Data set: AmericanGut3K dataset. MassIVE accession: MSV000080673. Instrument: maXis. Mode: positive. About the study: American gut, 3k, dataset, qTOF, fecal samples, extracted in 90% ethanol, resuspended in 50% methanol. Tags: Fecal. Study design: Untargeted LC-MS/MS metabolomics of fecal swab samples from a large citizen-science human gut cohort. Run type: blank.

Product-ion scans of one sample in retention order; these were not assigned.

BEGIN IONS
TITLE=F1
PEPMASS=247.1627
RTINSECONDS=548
124.0863 100
125.0898 4
148.0888 16
206.1418 4
230.1065 5
247.1644 35
END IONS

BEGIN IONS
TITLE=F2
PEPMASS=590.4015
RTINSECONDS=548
87.0441 4
137.1075 4
186.1252 7
191.1839 3
219.2042 3
310.3097 14
475.1906 4
586.3759 3
587.4364 4
587.5502 100
588.3869 10
588.5496 59
588.8910 6
590.3974 12
END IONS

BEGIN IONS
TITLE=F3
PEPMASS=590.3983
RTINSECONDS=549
81.0692 4
87.0418 11
117.0872 8
175.1384 5
186.1206 13
310.3094 13
315.2192 6
352.8018 7
587.4482 6
587.5511 100
588.4481 5
588.5488 73
588.8376 5
590.3907 23
END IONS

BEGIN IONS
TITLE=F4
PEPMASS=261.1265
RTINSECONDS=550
95.0856 6
117.0910 5
135.1182 6
143.0800 5
147.0608 5
165.0677 6
172.0925 5
175.0574 7
206.0811 4
208.8773 5
213.8902 4
261.1300 100
END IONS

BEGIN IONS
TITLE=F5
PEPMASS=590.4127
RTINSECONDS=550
99.0830 7
117.0900 6
146.1077 4
175.1341 6
206.1358 6
215.1395 4
244.1689 4
273.1812 4
310.3104 9
317.3517 3
585.9784 4
587.5428 100
588.3864 11
588.5508 43
END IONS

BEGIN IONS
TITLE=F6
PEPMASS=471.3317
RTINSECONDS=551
119.0905 10
151.0601 11
181.0774 8
187.0373 10
233.1916 10
242.2819 9
258.0989 8
273.0539 10
299.1326 8
301.0083 8
336.8003 8
468.3785 8
468.5384 27
471.3259 100
END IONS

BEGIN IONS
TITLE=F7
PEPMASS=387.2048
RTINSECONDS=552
143.0082 25
151.1068 23
339.3467 57
341.1942 59
353.2641 22
371.2410 17
385.1269 44
385.2512 100
385.2874 38
END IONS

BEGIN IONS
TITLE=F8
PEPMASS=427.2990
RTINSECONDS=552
123.1202 12
151.0757 11
159.1077 7
165.0930 7
167.0661 16
173.0960 7
175.0719 8
189.0954 7
189.1262 7
242.2944 7
305.2096 7
378.9153 10
396.8047 13
427.3042 100
END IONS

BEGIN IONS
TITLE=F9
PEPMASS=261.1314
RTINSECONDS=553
175.0647 9
188.1510 5
198.1852 7
244.1622 8
245.1532 8
261.1294 100
END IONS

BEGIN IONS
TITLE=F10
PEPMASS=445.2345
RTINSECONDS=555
83.0494 9
109.0381 12
146.9057 12
180.9148 8
219.0428 10
277.1288 9
382.3265 17
387.2664 12
399.2332 16
400.2348 9
442.4223 9
443.0692 10
443.2684 22
443.3347 100
END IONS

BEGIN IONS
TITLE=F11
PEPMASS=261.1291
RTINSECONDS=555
90.9785 7
147.0676 6
158.0598 10
174.0505 12
175.0647 6
233.8859 8
261.1270 100
END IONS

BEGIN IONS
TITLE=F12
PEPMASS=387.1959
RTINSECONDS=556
82.9425 7
143.9999 7
162.9052 6
190.8981 7
218.9640 5
227.2153 5
339.3437 4
341.2032 8
342.1953 8
385.1717 8
385.2596 45
387.2017 100
END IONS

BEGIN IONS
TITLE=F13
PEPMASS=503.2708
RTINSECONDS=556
98.9842 65
110.0315 35
125.0941 39
138.9872 38
265.1696 32
432.3435 30
437.2095 30
457.2755 53
458.2802 39
463.3982 39
488.1977 43
501.0539 32
501.3355 100
501.3710 69
END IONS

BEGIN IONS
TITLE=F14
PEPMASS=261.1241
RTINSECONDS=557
147.0655 70
217.0692 80
217.8797 80
218.1022 70
236.9122 80
243.1555 67
244.0886 100
END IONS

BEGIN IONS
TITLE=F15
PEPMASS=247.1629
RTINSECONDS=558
80.9488 5
124.0653 4
124.0857 100
125.0864 12
148.0866 14
162.0428 4
165.1172 3
190.1201 5
206.1400 2
207.1381 3
END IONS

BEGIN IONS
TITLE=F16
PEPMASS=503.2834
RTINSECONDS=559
80.9490 6
98.9827 11
175.1339 5
253.0620 4
311.2883 5
316.9753 4
355.2395 5
411.2726 5
457.2838 6
483.2994 4
500.9483 6
501.3370 18
501.3882 5
503.2809 100
END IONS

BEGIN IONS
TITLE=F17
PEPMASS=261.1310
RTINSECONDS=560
89.0593 16
130.0620 12
146.0555 17
151.1003 19
175.0636 21
176.0657 11
189.0919 11
231.0219 9
243.1480 11
261.1274 100
END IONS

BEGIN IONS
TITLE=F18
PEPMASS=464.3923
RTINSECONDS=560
98.9831 100
113.1316 5
117.0928 6
157.1261 5
177.1266 5
223.0696 7
224.0562 9
251.0216 5
333.2373 5
361.1187 5
369.2142 4
386.0377 6
447.4058 6
461.3801 8
END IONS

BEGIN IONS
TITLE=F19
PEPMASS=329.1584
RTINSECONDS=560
98.9857 10
283.1573 5
293.1890 6
306.8424 6
308.8398 5
310.3083 22
311.1800 5
327.1397 9
327.3655 4
329.1564 100
END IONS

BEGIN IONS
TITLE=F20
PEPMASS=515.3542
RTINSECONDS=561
88.0781 7
98.9800 5
111.1220 7
190.8970 12
208.9068 8
283.2605 10
291.8282 8
391.7459 8
437.0381 5
512.3948 8
512.4551 11
512.4968 15
513.4887 8
515.3535 100
END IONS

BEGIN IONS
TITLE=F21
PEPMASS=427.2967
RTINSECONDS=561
90.9760 100
112.0247 62
137.0614 37
165.0904 57
166.8148 35
172.0892 42
175.1088 43
258.8967 34
260.8121 31
355.3254 49
365.2102 49
387.1125 49
425.2340 43
425.4912 38
END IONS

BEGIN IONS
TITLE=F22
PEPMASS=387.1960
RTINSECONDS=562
80.9471 8
90.9725 5
180.9118 3
277.1335 5
281.2463 4
325.0545 3
334.0832 3
339.3468 11
341.1884 10
342.2033 5
353.0547 4
385.2140 5
385.2606 22
387.1989 100
END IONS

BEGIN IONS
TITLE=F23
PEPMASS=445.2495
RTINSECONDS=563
107.9666 48
241.0405 16
310.3570 15
341.1909 22
399.2248 46
401.2508 16
406.7656 14
429.0911 11
429.1561 15
430.3468 14
443.3294 100
END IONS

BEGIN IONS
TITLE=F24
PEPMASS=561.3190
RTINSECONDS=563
232.0728 7
282.2763 47
284.2419 6
310.3098 53
311.3092 9
327.3307 8
503.4249 10
515.3256 13
558.3686 8
558.4119 7
559.3801 100
559.4453 6
559.5146 41
561.3226 74
END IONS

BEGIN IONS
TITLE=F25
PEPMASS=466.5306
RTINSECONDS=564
98.9827 25
106.9292 4
133.0824 5
151.0945 5
160.9242 6
239.1450 13
242.1000 6
253.0889 4
300.0668 8
301.0700 6
327.3786 5
371.8159 6
448.8119 5
466.5316 100
END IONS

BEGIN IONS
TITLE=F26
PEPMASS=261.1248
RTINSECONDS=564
175.0726 97
244.1582 100
259.1122 74
END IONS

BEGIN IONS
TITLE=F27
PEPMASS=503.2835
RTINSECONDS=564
98.9814 5
140.0415 8
165.9184 8
177.0264 9
237.1839 6
299.9055 6
360.1779 5
445.2411 5
457.2822 13
495.8329 6
501.2768 8
501.3334 15
501.3837 16
503.2840 100
END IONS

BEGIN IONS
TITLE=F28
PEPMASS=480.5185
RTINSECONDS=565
87.0452 14
89.0619 9
98.9829 13
145.0882 8
187.0351 11
189.1239 9
198.0987 14
228.9205 10
242.2814 10
266.0842 10
341.2193 8
447.2956 10
477.2441 8
480.5170 100
END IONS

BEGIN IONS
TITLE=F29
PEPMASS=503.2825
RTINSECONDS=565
82.0623 5
107.9673 5
138.0136 6
157.1045 6
187.0735 5
280.9089 7
292.8618 5
380.2240 5
407.2841 6
451.1414 5
457.1530 5
463.4270 5
501.3470 15
503.2834 100
END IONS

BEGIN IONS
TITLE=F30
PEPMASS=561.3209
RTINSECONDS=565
121.1030 8
124.0882 15
137.1276 9
201.0759 10
282.2801 77
283.2774 10
299.3106 17
310.1517 13
310.3095 92
365.1919 8
515.3163 18
559.3813 75
559.5097 22
561.3226 100
END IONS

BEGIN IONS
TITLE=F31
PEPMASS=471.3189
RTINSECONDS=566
190.9005 40
203.0737 65
242.2782 34
274.2368 55
286.8091 39
288.2005 45
410.1541 40
420.3756 48
455.2640 40
468.5103 44
468.5470 100
469.1868 65
469.3230 71
469.4306 42
END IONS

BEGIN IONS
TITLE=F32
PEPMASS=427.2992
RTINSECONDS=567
90.9758 25
125.1307 14
137.0580 4
190.0964 4
258.8836 5
272.1169 5
286.9825 5
336.0533 4
382.8570 5
395.1463 9
407.2377 4
425.3625 6
427.3026 100
END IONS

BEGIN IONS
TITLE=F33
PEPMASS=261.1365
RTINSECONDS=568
125.0722 100
131.0174 73
205.1085 95
END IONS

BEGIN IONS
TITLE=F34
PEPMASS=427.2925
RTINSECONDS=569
85.1022 80
135.0772 93
160.1165 75
258.9393 65
336.3251 43
391.3151 50
409.3832 50
424.4946 95
425.2351 100
425.2870 43
END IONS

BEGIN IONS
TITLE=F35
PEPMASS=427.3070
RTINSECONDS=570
90.9786 10
145.0978 5
147.0799 7
217.1389 7
272.2328 8
288.2029 4
339.8629 4
368.1139 5
381.2534 5
388.2516 5
424.4899 6
425.3447 4
425.4923 5
427.3010 100
END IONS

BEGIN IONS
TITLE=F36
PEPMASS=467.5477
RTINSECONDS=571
83.0486 15
98.9840 17
135.0044 16
173.0956 15
239.1524 16
240.1577 16
240.2636 15
267.1434 17
300.7227 21
325.2970 16
347.2297 16
348.2099 15
400.8864 17
467.5421 100
END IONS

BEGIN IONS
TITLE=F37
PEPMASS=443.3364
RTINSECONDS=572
133.0865 16
140.0441 16
181.0485 14
189.1130 13
217.1910 17
341.1890 25
357.1493 19
373.2299 16
399.2336 14
410.1927 17
440.5259 18
441.2827 21
441.3715 22
443.3339 100
END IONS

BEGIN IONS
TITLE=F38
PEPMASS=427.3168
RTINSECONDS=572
91.9719 62
127.1429 75
148.1221 100
158.9600 57
184.8841 45
190.9013 65
203.1072 57
281.1443 82
286.9756 62
339.0523 45
382.0666 65
392.9493 68
410.2193 80
425.2095 62
END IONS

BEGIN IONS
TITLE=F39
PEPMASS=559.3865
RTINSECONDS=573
87.0440 14
89.0623 8
124.0875 7
130.1515 6
165.0858 7
191.0636 6
389.0785 8
475.2658 7
536.8561 5
556.3706 18
556.5200 8
557.3723 15
557.4449 6
559.3863 100
END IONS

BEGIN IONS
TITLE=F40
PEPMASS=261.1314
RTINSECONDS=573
147.0676 4
175.0518 6
235.0855 5
243.8804 5
261.1285 100
END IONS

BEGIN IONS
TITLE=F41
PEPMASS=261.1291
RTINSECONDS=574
168.1745 7
175.0495 7
187.1195 7
243.0597 5
245.1272 7
261.1299 100
END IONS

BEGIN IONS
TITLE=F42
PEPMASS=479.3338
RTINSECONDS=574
98.9825 100
116.1096 37
142.9383 36
161.0635 55
161.1311 43
228.2288 79
240.9609 31
256.2629 51
267.1609 39
310.3116 33
377.2989 40
418.9843 32
461.1853 28
476.3920 49
END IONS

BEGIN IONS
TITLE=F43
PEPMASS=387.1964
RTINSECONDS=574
77.0053 5
98.1031 6
149.0877 4
163.1128 4
190.8986 5
223.0736 6
284.1155 5
311.7890 5
322.9528 4
340.3439 5
341.1908 7
385.2607 27
385.3229 4
387.1987 100
END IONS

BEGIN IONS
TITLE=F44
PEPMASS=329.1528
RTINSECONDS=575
102.0881 9
149.1321 5
160.9151 5
162.9956 8
177.1078 6
200.1993 8
202.8809 8
267.1907 6
281.0621 7
283.1579 11
284.1527 6
327.2045 12
327.3758 6
329.1561 100
END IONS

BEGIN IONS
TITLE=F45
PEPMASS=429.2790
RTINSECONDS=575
119.0838 10
173.1238 7
176.0794 6
179.1060 6
180.1094 6
307.2644 7
330.9346 6
383.2479 7
386.9849 6
389.2955 5
427.2249 8
427.2659 9
427.3030 100
429.2822 70
END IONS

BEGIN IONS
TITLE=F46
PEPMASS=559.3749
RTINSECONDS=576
87.0428 19
88.0470 6
140.0461 8
149.1284 10
206.0159 6
284.8122 6
335.1892 9
367.3048 8
515.3080 8
556.3674 14
557.3530 8
557.4230 10
557.4762 9
559.3832 100
END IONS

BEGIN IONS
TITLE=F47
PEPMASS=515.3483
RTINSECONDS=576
96.9196 4
117.0575 4
256.2612 5
283.2294 10
313.1779 5
345.0072 5
396.7046 8
467.3601 4
469.3110 4
512.3307 7
512.3777 9
512.5027 11
513.4982 8
515.3513 100
END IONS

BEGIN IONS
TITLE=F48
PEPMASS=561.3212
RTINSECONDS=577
168.0803 5
222.9799 6
251.1227 6
283.2672 7
299.3067 8
310.3104 30
427.0319 5
457.3899 5
515.3091 7
520.5642 5
559.2637 6
559.3757 68
559.5179 28
561.3279 100
END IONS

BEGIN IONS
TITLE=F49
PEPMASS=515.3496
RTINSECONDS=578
236.1634 5
265.1149 5
284.2733 11
290.8221 6
305.2459 5
308.8376 5
333.1604 4
411.2637 6
453.1941 5
457.2868 4
512.5071 8
513.3743 6
513.5103 16
515.3536 100
END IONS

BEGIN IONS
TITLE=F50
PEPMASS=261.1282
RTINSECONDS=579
90.9781 8
164.0866 6
175.0648 7
188.1181 9
244.1765 10
261.1303 100
END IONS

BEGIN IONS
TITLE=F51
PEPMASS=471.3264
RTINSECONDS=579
90.9739 5
147.1173 5
187.1497 8
233.1727 5
284.9520 5
298.1306 8
301.1400 5
304.0217 5
304.9505 5
389.9403 5
424.0962 6
468.3507 5
468.5299 6
471.3253 100
END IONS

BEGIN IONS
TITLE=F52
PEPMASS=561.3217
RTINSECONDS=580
128.9636 7
257.1295 7
282.2769 34
310.3105 14
392.0264 10
395.1639 8
515.3201 11
516.3130 8
536.3609 7
537.3616 9
558.5314 12
559.3799 100
559.5220 40
561.3271 86
END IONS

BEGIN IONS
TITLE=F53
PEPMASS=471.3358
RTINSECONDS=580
89.0625 50
128.9532 44
141.0876 46
187.0385 38
283.1677 46
367.1302 38
378.2236 62
389.3805 40
391.3527 71
468.3625 100
468.4645 46
468.5720 58
469.2854 46
469.3463 62
END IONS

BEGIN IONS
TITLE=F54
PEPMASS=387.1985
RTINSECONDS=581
80.9479 3
155.0288 4
175.1360 4
204.1305 5
220.9586 5
233.1539 4
237.1137 4
297.2504 4
341.1853 9
342.1969 4
343.1837 4
373.2205 5
385.2592 21
387.1978 100
END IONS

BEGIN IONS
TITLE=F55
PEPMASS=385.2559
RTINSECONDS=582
128.1110 16
177.1067 12
216.9169 13
249.2172 14
284.1530 14
313.9929 13
336.3919 15
338.3412 23
339.2331 13
339.3398 18
341.1952 19
342.1179 14
383.2756 100
385.2525 87
END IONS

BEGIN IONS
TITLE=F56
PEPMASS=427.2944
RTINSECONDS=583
90.9762 16
109.1044 11
127.0386 7
149.0477 6
190.8987 6
208.9161 6
218.8774 5
260.9814 5
384.2258 5
411.3938 5
424.3427 8
425.1340 5
425.4845 5
427.3008 100
END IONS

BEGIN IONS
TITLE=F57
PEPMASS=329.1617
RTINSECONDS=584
80.9447 45
90.9760 45
135.0029 43
209.0907 46
271.0662 50
283.1432 93
284.8075 55
285.1682 30
286.3051 54
327.3835 100
END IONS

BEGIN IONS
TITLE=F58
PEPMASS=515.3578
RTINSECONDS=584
82.9432 50
185.9410 63
190.9020 46
256.2620 44
287.1945 46
332.3156 48
342.7666 48
343.7658 44
344.8650 46
348.1988 59
349.1974 67
512.3867 67
512.4956 100
513.3714 48
END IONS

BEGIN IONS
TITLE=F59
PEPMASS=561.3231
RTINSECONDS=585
162.9006 4
223.1076 4
239.0883 4
282.2729 8
299.1538 5
310.3128 18
457.2881 4
495.0088 6
515.3203 10
558.3971 6
558.5218 5
559.3775 78
559.5136 35
561.3237 100
END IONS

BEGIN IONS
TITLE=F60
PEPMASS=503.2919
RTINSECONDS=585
90.9785 24
102.1279 17
107.9617 34
135.0779 17
238.9213 19
261.1466 19
267.1519 18
295.1205 17
386.7241 18
457.2791 65
463.3917 17
488.9650 17
501.3415 100
501.5193 18
END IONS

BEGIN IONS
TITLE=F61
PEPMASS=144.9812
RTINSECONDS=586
121.9653 100
131.9590 21
133.9633 3
144.9807 32
END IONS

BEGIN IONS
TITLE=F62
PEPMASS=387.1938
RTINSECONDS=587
80.9503 5
82.9416 4
131.1108 7
207.0292 3
267.1896 4
272.2562 4
304.9776 5
341.1917 14
342.1938 8
342.2271 4
385.1754 4
385.2571 35
387.1968 100
END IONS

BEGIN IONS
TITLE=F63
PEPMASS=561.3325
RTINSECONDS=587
81.0294 5
198.9896 4
282.2779 6
310.3025 5
377.6873 6
385.7874 6
445.2661 4
515.3132 9
516.3234 8
559.1876 4
559.2920 8
559.3837 70
559.5182 19
561.3260 100
END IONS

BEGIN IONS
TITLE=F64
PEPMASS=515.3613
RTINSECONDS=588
190.8983 4
222.9689 4
256.2600 4
268.2956 4
283.2484 4
286.8616 3
428.9611 4
469.3182 3
502.5527 5
512.4423 3
512.4747 4
512.5125 6
513.5146 4
515.3575 100
END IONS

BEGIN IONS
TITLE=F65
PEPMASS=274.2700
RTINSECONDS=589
175.0676 8
186.0738 10
190.8785 10
227.0247 7
228.2264 9
230.1436 7
231.1308 9
255.2418 5
256.2562 10
259.0994 8
274.2692 100
END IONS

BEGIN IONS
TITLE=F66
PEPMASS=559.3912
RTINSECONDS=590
80.9501 25
88.0478 37
133.0841 24
215.1586 35
226.0701 39
287.0076 33
457.2946 27
469.3202 33
473.8337 39
509.1458 35
515.3171 56
556.3826 100
557.0233 34
557.3769 25
END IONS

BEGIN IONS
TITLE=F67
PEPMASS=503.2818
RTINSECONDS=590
84.0414 5
85.0996 6
107.9666 5
190.9725 5
278.8196 5
399.2373 12
411.2355 4
447.2696 4
457.2716 10
500.2522 5
501.3242 5
501.3988 13
501.4814 6
503.2827 100
END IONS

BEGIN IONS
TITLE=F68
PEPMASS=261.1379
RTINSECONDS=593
91.9780 100
122.9813 88
173.0757 100
175.0596 88
END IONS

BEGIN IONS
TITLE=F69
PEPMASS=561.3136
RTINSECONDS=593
82.9492 5
228.9712 6
282.2792 12
296.2970 8
310.3110 11
367.2092 6
399.2354 7
452.6904 6
515.2529 5
515.3264 14
558.4663 6
559.3174 7
559.3815 100
559.5139 32
END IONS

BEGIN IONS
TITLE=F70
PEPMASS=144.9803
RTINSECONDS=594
121.9644 100
123.9586 4
131.9597 50
144.9808 26
END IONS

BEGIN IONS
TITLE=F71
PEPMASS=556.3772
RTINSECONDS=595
87.0433 33
186.9870 20
218.9149 20
391.2483 17
443.8833 18
476.9677 19
502.2864 22
525.3554 26
539.4572 16
553.3495 44
553.8559 40
554.3687 32
554.4302 100
556.3849 24
END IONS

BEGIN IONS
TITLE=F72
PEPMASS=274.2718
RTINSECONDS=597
96.0643 8
107.0602 6
205.0399 7
217.1141 8
274.2733 100
END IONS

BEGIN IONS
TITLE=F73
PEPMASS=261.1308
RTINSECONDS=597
87.0405 6
135.0802 7
175.0624 7
219.1073 10
259.1386 6
261.1272 100
END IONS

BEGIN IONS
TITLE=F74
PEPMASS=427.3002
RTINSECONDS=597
99.1129 5
121.0304 7
165.0508 8
167.0670 5
179.1107 4
200.2007 5
233.9939 20
269.0038 6
367.2114 5
375.2054 4
380.3052 4
425.2846 6
425.4623 6
427.3046 100
END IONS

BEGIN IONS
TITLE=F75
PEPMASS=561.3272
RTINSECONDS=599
170.0857 5
203.1255 4
282.2723 6
282.2925 5
421.1893 4
439.7498 4
467.3540 5
470.7489 4
515.3240 10
516.3197 5
559.2413 6
559.3802 68
559.5148 23
561.3231 100
END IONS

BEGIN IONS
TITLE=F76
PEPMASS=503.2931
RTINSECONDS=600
82.9447 27
157.0832 23
190.9054 24
276.1380 24
307.0328 20
334.9612 21
336.9932 21
350.8018 17
400.2383 27
404.8217 19
411.2529 24
437.2005 31
457.2728 100
500.4655 22
END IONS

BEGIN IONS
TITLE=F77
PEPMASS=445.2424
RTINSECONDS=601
107.9657 5
162.0087 6
207.1534 6
291.1139 5
321.2397 5
341.1831 4
377.1985 5
378.9809 4
396.2020 6
399.2286 14
401.2358 9
443.2976 26
443.3341 45
445.2413 100
END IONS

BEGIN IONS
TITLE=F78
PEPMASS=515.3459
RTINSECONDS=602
107.9654 37
175.0328 65
190.1204 42
195.1709 45
288.9371 60
395.1747 45
408.9205 35
469.2763 34
486.2229 47
489.4453 48
512.3824 37
512.4946 100
513.3315 82
513.4963 81
END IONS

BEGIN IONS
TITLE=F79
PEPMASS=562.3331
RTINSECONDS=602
87.0563 8
268.9697 11
280.2623 8
282.2792 27
310.3085 13
438.1712 9
457.2732 12
515.3278 30
559.3198 13
559.3785 100
559.5181 47
560.3876 65
560.5146 28
562.3271 39
END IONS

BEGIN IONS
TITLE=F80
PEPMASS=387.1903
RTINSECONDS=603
141.1644 11
184.8846 12
221.0332 16
251.0231 13
270.9851 15
283.1486 14
321.2350 13
341.1964 33
348.0450 17
369.3766 14
371.1031 13
385.1112 14
385.2062 25
385.2523 100
END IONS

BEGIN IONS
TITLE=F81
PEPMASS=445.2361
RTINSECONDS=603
207.1079 7
209.0138 5
242.2809 7
276.0076 5
328.0641 5
341.1918 18
343.2009 7
353.1883 5
371.2205 5
406.3955 6
417.1768 6
443.2174 5
443.3103 23
445.2386 100
END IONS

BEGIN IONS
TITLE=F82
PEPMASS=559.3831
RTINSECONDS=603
87.0434 19
90.0659 6
176.0658 6
186.0513 6
336.1090 6
340.2437 7
379.3278 6
457.2840 6
492.5407 7
500.2523 8
515.3159 19
556.3784 14
557.4051 7
559.3825 100
END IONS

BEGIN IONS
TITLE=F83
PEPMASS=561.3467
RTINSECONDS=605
115.1092 6
174.8114 8
190.9725 6
263.0315 6
282.2822 17
310.3101 8
349.3933 5
363.2178 6
515.3152 13
516.3101 7
540.0186 6
559.3834 100
559.5219 29
559.5877 7
END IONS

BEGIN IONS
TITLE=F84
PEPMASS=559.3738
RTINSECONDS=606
81.0702 7
87.0456 8
158.9665 5
175.1380 6
206.1451 7
223.0725 6
256.8106 7
282.3256 10
292.2606 6
431.3656 5
515.3129 10
557.4179 7
557.4951 13
559.3805 100
END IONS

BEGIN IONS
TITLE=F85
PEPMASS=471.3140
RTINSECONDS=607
117.0916 81
126.9616 67
175.0336 78
181.1213 61
251.1466 86
255.1534 61
304.9722 81
338.0253 94
388.0027 72
406.7073 100
425.2759 75
453.2963 67
468.3344 67
468.9712 94
END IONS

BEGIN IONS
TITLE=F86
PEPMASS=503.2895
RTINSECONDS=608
161.0152 6
183.0619 5
184.8900 4
260.9615 4
369.3661 6
390.8921 6
410.0416 5
457.2674 12
458.2768 7
459.9337 5
477.9432 5
501.3382 9
501.3768 6
503.2833 100
END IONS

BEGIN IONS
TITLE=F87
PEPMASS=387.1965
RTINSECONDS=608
80.9440 4
118.0303 3
159.1112 3
167.1043 3
178.8725 3
251.0082 3
257.1439 4
304.9854 3
320.8598 3
341.1902 18
384.2985 6
385.2566 39
385.4548 5
387.1974 100
END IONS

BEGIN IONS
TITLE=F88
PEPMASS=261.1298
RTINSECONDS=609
90.9779 5
175.0474 7
179.1044 6
201.0827 8
259.2813 4
261.1281 100
END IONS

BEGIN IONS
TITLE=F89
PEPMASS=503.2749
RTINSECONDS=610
82.9355 5
101.0218 7
188.0875 7
229.1916 5
284.9586 6
325.2416 9
415.2061 5
451.7090 6
457.2805 15
464.9747 7
473.2094 6
501.3300 18
501.3915 8
503.2791 100
END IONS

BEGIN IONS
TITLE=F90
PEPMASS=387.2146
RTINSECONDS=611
80.9470 25
82.9479 8
89.0618 13
121.0983 15
132.9870 7
158.9622 10
242.1421 11
341.1895 47
342.1856 10
357.2036 8
368.3854 10
384.0428 8
385.1481 12
385.2580 100
END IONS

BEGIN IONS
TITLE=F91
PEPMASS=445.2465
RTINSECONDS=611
235.0466 26
262.0215 41
280.8043 24
283.1761 23
341.1886 36
353.2267 47
357.1884 31
379.0332 27
399.2208 50
401.0154 33
428.9921 24
442.3374 26
443.2070 33
443.3042 100
END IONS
